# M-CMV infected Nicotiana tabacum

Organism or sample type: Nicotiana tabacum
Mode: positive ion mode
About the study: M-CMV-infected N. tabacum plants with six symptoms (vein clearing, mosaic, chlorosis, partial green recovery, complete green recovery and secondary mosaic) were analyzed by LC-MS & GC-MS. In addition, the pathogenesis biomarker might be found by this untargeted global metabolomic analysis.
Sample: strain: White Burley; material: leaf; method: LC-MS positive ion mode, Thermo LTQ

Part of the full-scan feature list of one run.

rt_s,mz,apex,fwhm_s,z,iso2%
296,223.2,4.1e4,2,-,-
296,308.2,2.9e4,5,-,-
296,823.0,1.3e4,7,-,-
296,286.5,4.2e4,5,-,-
296,408.3,1.5e4,10,-,-
296,377.4,2.7e4,5,-,-
297,529.5,3.9e4,4,1,-
297,779.8,2.3e4,3,-,-
297,423.5,2.2e4,2,-,-
297,601.4,2.0e4,1,-,-
297,523.3,1.9e4,5,-,-
297,379.3,1.5e4,4,-,-
297,520.4,1.5e4,3,-,-
297,682.2,6.8e4,2,-,-
297,227.2,6.4e4,2,-,-
297,660.7,5.1e4,1,1,-
297,295.2,4.5e4,5,-,-
297,705.3,4.2e4,2,1,-
297,375.3,3.7e4,3,-,-
297,607.5,3.2e4,2,-,-
297,602.3,3.0e4,2,-,-
297,443.3,2.9e4,2,-,-
297,794.9,2.9e4,2,-,-
297,790.5,2.8e4,18,-,-
297,732.6,2.6e4,5,-,-
297,795.7,2.5e4,2,1,-
297,416.2,2.4e4,1,-,-
297,789.7,2.1e4,4,-,-
297,724.9,2.1e4,4,-,-
297,417.3,1.9e4,7,-,-
297,450.3,1.9e4,4,-,-
297,692.5,1.9e4,5,-,-
297,419.3,1.8e4,6,-,-
297,642.6,1.8e4,2,-,-
297,756.6,1.6e4,4,-,-
297,629.5,1.6e4,2,-,-
297,726.7,1.5e4,6,-,-
297,774.5,1.5e4,2,-,-
298,372.3,5.5e4,2,-,-
298,242.1,3.6e4,2,-,-
